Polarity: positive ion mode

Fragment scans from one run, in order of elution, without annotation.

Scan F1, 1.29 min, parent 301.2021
[195.115,404]
[200.093,198]
[201.972,335]
[205.201,205]
[205.925,171]
[206.943,192]
[214.960,198]
[223.171,185]
[226.895,212]
[227.105,178]
[232.893,205]
[241.955,212]
[242.958,164]
[245.072,171]
[247.248,164]
[249.212,192]
[255.167,219]
[256.896,157]
[259.013,253]
[265.252,301]
[265.286,144]
[266.257,144]
[267.127,164]
[267.194,192]
[267.207,198]
[272.715,164]
[273.117,253]
[283.163,431]
[283.266,192]
[283.279,192]
[283.310,116]
[284.122,219]
[284.300,999]
[284.323,390]
[285.297,513]
[299.316,137]

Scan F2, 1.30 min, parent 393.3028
[195.118,602]
[197.123,153]
[197.134,222]
[198.954,164]
[206.107,134]
[207.118,148]
[208.133,214]
[209.134,493]
[211.147,145]
[213.130,266]
[215.155,140]
[221.134,134]
[222.141,164]
[223.150,318]
[227.145,468]
[241.162,421]
[249.179,260]
[251.179,205]
[252.184,326]
[267.156,186]
[267.178,495]
[269.185,375]
[278.974,148]
[293.231,145]
[295.210,150]
[305.227,246]
[309.228,131]
[323.234,320]
[325.211,367]
[327.225,999]
[327.264,172]
[328.236,235]
[337.215,164]
[355.226,214]
[375.304,410]
[375.323,137]

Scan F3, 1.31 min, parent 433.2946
[204.955,130]
[213.155,130]
[221.140,148]
[226.955,999]
[227.953,139]
[237.164,135]
[237.976,152]
[239.890,135]
[240.094,130]
[244.143,130]
[281.042,130]
[287.193,126]
[298.903,130]
[299.992,152]
[301.213,204]
[303.241,148]
[304.963,130]
[305.139,404]
[313.236,161]
[317.089,152]
[317.182,122]
[338.931,221]
[353.259,174]
[355.224,122]
[356.116,130]
[381.306,161]
[388.949,139]
[395.342,122]
[396.326,221]
[397.304,317]
[413.337,143]
[415.298,187]
[415.395,126]
[431.170,239]
[431.281,286]
[431.304,308]

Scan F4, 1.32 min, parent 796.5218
[226.958,118]
[258.107,59]
[327.228,102]
[331.914,78]
[388.909,75]
[430.913,65]
[436.964,88]
[437.204,55]
[465.978,72]
[469.338,72]
[503.332,60]
[506.866,65]
[520.334,96]
[520.354,62]
[520.765,59]
[521.344,132]
[534.319,72]
[591.339,60]
[613.465,92]
[613.489,291]
[780.556,999]
[780.693,122]
[781.500,55]
[781.556,370]
[782.525,62]
[782.559,156]
[794.507,60]
[794.529,86]
[794.555,268]
[794.577,192]
[794.604,152]
[794.636,90]

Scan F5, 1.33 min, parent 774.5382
[223.064,82]
[225.041,56]
[225.051,39]
[226.952,144]
[226.963,74]
[281.051,50]
[285.010,63]
[288.917,47]
[294.944,34]
[297.084,47]
[301.209,36]
[325.211,53]
[355.069,163]
[357.065,36]
[359.025,87]
[371.103,109]
[371.118,42]
[372.108,50]
[429.090,43]
[445.119,130]
[446.117,58]
[463.193,38]
[488.905,34]
[503.111,40]
[635.451,38]
[729.460,34]
[756.554,999]
[756.605,76]
[756.645,35]
[757.559,366]
[758.531,60]
[758.551,103]
[758.571,87]
[758.614,39]
[759.562,38]
[772.525,36]

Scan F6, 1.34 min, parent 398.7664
[197.130,282]
[210.131,343]
[218.928,190]
[224.148,196]
[226.948,233]
[227.134,306]
[227.172,221]
[229.124,417]
[262.922,613]
[277.218,999]
[278.218,454]
[297.296,325]
[302.942,196]
[303.924,386]
[303.988,208]
[310.307,392]
[313.250,619]
[316.882,264]
[328.920,325]
[329.244,325]
[331.921,245]
[336.710,484]
[337.888,208]
[341.154,202]
[341.287,202]
[343.724,202]
[351.243,282]
[353.236,202]
[354.280,239]
[354.973,196]
[357.931,325]
[364.289,282]
[377.751,202]
[381.050,270]
[381.311,282]
[397.134,190]

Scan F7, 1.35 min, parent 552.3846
[195.017,123]
[202.142,123]
[208.912,126]
[223.060,159]
[223.072,242]
[223.200,213]
[225.046,389]
[226.950,343]
[239.094,162]
[262.186,130]
[281.892,180]
[285.009,234]
[289.165,130]
[299.069,198]
[313.123,180]
[326.215,123]
[336.822,123]
[344.993,130]
[355.068,278]
[361.786,137]
[370.913,123]
[371.105,123]
[424.832,177]
[428.904,166]
[430.092,191]
[431.307,126]
[437.892,152]
[481.908,184]
[495.831,220]
[517.162,198]
[523.893,148]
[550.030,159]
[550.414,148]
[550.431,123]
[550.444,123]
[550.626,999]

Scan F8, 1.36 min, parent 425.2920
[204.103,119]
[204.176,100]
[207.100,180]
[219.094,132]
[220.919,141]
[220.933,575]
[222.136,129]
[226.951,116]
[236.182,116]
[238.096,109]
[239.132,164]
[239.149,999]
[243.145,193]
[251.142,132]
[255.169,183]
[267.174,491]
[283.173,247]
[283.187,193]
[288.928,302]
[288.949,119]
[301.184,273]
[301.303,103]
[324.205,129]
[328.912,135]
[331.922,231]
[379.301,190]
[381.313,238]
[381.940,103]
[389.353,103]
[391.301,154]
[404.209,109]
[409.314,305]
[410.307,141]
[410.323,122]
[423.364,103]
[425.296,324]

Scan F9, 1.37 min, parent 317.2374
[205.067,180]
[205.157,252]
[207.047,135]
[216.879,198]
[216.949,207]
[222.999,270]
[226.907,144]
[226.972,243]
[231.095,198]
[237.112,198]
[243.906,162]
[248.941,234]
[250.024,207]
[250.915,270]
[255.182,135]
[256.882,171]
[261.186,270]
[265.156,225]
[268.029,315]
[269.215,225]
[272.086,207]
[276.971,324]
[277.909,162]
[288.889,171]
[300.156,189]
[315.236,999]

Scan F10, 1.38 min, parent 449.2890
[199.991,161]
[203.123,151]
[204.114,177]
[205.076,146]
[205.172,193]
[226.950,255]
[235.146,172]
[239.028,161]
[239.146,635]
[239.152,500]
[258.134,166]
[264.198,166]
[267.107,156]
[286.926,281]
[315.222,229]
[328.324,500]
[331.930,203]
[334.156,156]
[334.831,156]
[334.895,166]
[341.652,156]
[341.995,156]
[347.229,156]
[347.957,166]
[373.343,166]
[374.835,151]
[377.325,156]
[378.320,338]
[381.907,161]
[382.859,156]
[400.947,187]
[423.046,166]
[429.294,156]
[432.346,229]
[435.951,172]
[447.285,999]

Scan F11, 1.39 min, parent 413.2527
[198.108,101]
[198.964,83]
[201.161,124]
[217.161,86]
[218.128,89]
[227.142,129]
[231.137,124]
[239.153,126]
[244.198,83]
[262.985,86]
[267.169,94]
[267.183,101]
[267.936,86]
[269.154,139]
[269.194,233]
[271.197,106]
[274.998,101]
[278.901,197]
[286.967,89]
[287.193,205]
[288.198,129]
[288.926,109]
[301.142,309]
[301.159,223]
[326.168,96]
[337.283,132]
[359.888,106]
[375.304,94]
[393.312,400]
[393.324,248]
[395.334,177]
[396.330,210]
[397.310,240]
[397.347,202]
[411.307,321]
[411.327,999]

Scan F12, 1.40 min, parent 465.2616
[202.020,295]
[209.189,295]
[216.133,304]
[220.945,330]
[222.132,261]
[230.956,295]
[253.185,330]
[254.175,243]
[262.930,330]
[277.891,304]
[283.177,999]
[312.940,261]
[327.928,243]
[329.002,243]
[331.930,434]
[337.919,243]
[352.906,269]
[353.832,278]
[355.273,287]
[361.012,347]
[361.058,304]
[370.910,243]
[391.301,243]
[393.967,243]
[400.895,243]
[402.129,365]
[423.906,391]
[426.906,278]
[429.090,478]
[429.893,261]
[433.038,243]
[434.932,269]
[435.939,261]
[449.282,278]
[449.308,747]
[453.864,252]
